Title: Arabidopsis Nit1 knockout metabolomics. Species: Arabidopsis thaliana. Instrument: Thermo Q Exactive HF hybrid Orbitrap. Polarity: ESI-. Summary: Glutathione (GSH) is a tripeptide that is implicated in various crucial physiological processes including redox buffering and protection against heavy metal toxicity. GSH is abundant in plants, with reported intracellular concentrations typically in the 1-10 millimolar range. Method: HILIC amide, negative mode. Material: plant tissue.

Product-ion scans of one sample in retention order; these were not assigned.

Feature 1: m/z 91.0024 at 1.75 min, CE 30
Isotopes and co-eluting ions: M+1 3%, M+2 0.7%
m/z  int
52.2840  0.94
54.6641  0.88
61.3955  0.86
77.9379  0.89
81.2014  1.00

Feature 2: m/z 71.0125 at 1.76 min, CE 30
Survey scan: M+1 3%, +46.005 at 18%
m/z  int
52.0656  0.02
53.0019  0.03
60.5488  0.02
71.0126  1.00

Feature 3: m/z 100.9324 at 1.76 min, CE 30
m/z  int
57.0332  0.01
72.0721  0.01
73.0281  0.03
100.9324  1.00

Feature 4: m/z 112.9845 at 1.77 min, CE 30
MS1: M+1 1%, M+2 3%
m/z  int
68.9944  1.00
112.9840  0.03

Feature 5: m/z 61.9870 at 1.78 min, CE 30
m/z  int
61.9870  1.00

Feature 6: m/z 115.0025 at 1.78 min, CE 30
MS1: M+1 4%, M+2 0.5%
m/z  int
50.6595  0.01
53.4673  0.01
70.8548  0.01
71.0126  1.00
75.1255  0.01
75.4898  0.01
85.3206  0.01
102.4091  0.01
115.0024  0.11

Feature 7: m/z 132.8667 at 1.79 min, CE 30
m/z  int
54.9455  0.01
71.0125  0.01
102.9967  0.01
115.0023  0.03
132.8668  1.00

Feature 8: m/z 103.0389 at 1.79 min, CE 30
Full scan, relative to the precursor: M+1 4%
m/z  int
57.0334  0.28
59.0125  1.00
73.0283  0.10
85.0285  0.11
103.0389  0.28

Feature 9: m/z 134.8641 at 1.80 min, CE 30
m/z  int
134.8643  1.00
134.8937  0.18

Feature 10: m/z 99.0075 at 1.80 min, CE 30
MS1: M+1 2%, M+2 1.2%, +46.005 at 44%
m/z  int
50.0234  0.07
71.0125  1.00
84.0305  0.08
99.0072  0.15

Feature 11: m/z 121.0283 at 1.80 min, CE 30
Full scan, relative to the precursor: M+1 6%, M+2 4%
m/z  int
52.9233  0.04
66.8913  0.04
67.9439  0.04
121.0284  1.00

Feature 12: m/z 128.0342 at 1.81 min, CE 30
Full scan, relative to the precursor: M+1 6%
m/z  int
51.7673  0.02
128.0342  1.00

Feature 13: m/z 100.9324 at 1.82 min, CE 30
m/z  int
59.0124  0.02
70.9738  0.01
73.0281  0.03
100.9324  1.00

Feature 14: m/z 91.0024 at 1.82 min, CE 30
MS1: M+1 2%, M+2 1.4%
m/z  int
50.3442  0.98
52.4846  0.89
55.7820  0.86
59.0471  0.81
61.7397  0.86
70.7073  1.00
71.8700  0.84

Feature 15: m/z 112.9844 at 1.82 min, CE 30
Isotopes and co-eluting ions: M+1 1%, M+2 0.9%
m/z  int
51.9619  0.03
58.9016  0.03
68.9944  1.00
97.9294  0.05

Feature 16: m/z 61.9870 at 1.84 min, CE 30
m/z  int
61.9870  1.00

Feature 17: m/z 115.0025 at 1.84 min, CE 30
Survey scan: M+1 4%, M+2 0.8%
m/z  int
65.2701  0.05
71.0126  1.00
115.0025  0.21

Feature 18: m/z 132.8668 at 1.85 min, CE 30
m/z  int
71.0127  0.01
115.0028  0.03
132.8668  1.00

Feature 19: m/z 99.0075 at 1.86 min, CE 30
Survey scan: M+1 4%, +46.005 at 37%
m/z  int
71.0125  1.00
99.0074  0.10

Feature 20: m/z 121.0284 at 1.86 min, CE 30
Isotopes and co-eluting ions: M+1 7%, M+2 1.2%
m/z  int
55.1734  0.03
67.3784  0.03
82.2606  0.03
82.8214  0.03
94.6119  0.03
108.3903  0.03
121.0284  1.00

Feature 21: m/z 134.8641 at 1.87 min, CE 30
m/z  int
134.8643  1.00
134.8935  0.14

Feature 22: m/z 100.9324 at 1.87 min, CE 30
m/z  int
55.0043  0.01
59.0123  0.01
73.0281  0.03
100.9323  1.00

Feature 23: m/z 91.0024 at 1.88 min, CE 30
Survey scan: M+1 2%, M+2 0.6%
m/z  int
51.9474  0.93
54.8543  1.00

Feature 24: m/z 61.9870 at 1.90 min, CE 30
m/z  int
61.9870  1.00

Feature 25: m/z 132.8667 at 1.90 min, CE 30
m/z  int
115.0023  0.01
132.8668  1.00

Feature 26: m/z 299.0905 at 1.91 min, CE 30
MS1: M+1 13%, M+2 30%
m/z  int
101.0596  0.65
165.0191  0.51
175.0241  0.50
216.8291  0.44
222.0239  0.45
299.0918  1.00

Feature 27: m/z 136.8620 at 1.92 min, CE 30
m/z  int
93.0335  0.04
93.0444  0.02
95.9046  0.01
109.0280  0.07
136.8618  1.00

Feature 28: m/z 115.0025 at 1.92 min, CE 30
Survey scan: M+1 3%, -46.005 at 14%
m/z  int
66.0308  0.16
71.0125  1.00
115.0028  0.28

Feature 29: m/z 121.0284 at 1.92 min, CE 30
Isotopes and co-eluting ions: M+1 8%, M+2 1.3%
m/z  int
52.3351  0.05
56.0713  0.06
76.5435  0.05
86.8245  0.04
87.7408  0.04
121.0283  1.00

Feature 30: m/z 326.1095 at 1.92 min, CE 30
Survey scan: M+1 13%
m/z  int
61.9870  1.00
201.9049  0.02
245.8947  0.05
289.8824  0.07

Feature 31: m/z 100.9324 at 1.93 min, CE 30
m/z  int
73.0282  0.02
79.8792  0.02
100.9324  1.00

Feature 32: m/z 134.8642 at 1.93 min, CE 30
m/z  int
134.8397  0.01
134.8643  1.00
134.8936  0.16

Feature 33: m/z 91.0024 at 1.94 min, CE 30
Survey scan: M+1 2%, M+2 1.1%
m/z  int
50.0253  0.83
55.0083  0.84
56.9018  0.87
62.0623  0.86
65.0883  0.87
71.0779  0.78
72.0903  0.84
73.0596  0.76
73.0671  0.82
81.0529  1.00
85.9362  0.84

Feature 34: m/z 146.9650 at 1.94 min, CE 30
m/z  int
52.0177  0.01
55.0175  0.14
59.0127  0.01
61.9870  1.00
71.0127  0.02
75.0079  0.01
115.8985  0.01
129.0185  0.03

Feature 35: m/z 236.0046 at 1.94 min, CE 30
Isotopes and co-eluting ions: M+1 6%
m/z  int
61.9870  1.00
103.9193  0.01
217.3459  0.02

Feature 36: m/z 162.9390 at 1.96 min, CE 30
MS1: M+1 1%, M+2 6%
m/z  int
61.9870  1.00
91.0540  0.03
116.9196  0.04

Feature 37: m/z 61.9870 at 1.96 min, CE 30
m/z  int
61.9870  1.00

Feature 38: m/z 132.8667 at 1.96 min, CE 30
m/z  int
132.8423  0.01
132.8668  1.00
132.8988  0.02
133.0128  0.01

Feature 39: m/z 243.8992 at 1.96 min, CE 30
m/z  int
61.9870  1.00
103.9189  0.01
151.9128  0.02
197.9060  0.39
215.9200  0.02
243.8994  0.40

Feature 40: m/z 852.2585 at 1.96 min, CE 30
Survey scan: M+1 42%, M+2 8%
m/z  int
61.9870  1.00

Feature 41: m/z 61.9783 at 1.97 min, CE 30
m/z  int
61.9870  1.00

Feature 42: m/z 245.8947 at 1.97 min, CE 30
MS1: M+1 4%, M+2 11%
m/z  int
61.9870  1.00
153.9081  0.01
199.9012  0.41
245.8949  0.39

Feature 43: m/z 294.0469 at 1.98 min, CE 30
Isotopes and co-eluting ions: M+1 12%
m/z  int
61.9870  1.00

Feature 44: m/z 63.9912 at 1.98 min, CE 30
m/z  int
63.9913  1.00

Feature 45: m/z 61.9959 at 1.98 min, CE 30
m/z  int
61.9870  1.00

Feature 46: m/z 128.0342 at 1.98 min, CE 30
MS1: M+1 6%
m/z  int
52.4245  0.02
128.0343  1.00

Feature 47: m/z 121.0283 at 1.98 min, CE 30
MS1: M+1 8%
m/z  int
53.8365  0.06
56.6019  0.06
56.9955  0.06
57.2294  0.06
59.7376  0.06
121.0285  1.00

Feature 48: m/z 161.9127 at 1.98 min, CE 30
m/z  int
61.9870  0.53
115.9196  1.00
161.9127  0.27

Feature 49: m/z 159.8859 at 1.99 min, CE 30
m/z  int
57.9743  0.01
61.9870  1.00
113.8929  0.01
113.9251  0.07
159.8859  0.48

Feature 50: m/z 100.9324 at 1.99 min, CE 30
m/z  int
65.8308  0.02
100.9324  1.00

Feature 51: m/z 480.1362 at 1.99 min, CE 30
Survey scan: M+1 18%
m/z  int
61.9870  1.00

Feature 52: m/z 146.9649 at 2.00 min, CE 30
m/z  int
61.9870  1.00
80.5831  0.01

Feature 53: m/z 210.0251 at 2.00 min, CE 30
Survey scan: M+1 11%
m/z  int
61.9870  1.00
66.6722  0.01
76.8528  0.01
85.1924  0.01
105.2411  0.01
135.5241  0.01

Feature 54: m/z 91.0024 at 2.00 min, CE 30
m/z  int
50.2006  0.99
58.9162  0.76
59.0807  0.93
61.4440  0.92
79.6059  0.82
80.7483  0.99
88.2864  1.00

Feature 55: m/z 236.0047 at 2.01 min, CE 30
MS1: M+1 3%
m/z  int
61.9870  1.00

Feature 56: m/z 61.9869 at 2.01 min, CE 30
m/z  int
61.9870  1.00

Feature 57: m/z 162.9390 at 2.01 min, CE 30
m/z  int
61.9870  1.00
91.0540  0.01
116.9197  0.09

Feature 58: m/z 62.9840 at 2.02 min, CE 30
m/z  int
62.9841  1.00
62.9912  0.32

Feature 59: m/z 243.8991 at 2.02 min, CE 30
m/z  int
61.9870  1.00
103.9189  0.02
149.9117  0.01
151.9131  0.02
197.9060  0.44
215.9195  0.03
243.8993  0.43

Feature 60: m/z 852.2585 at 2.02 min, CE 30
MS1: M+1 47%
m/z  int
61.9870  1.00
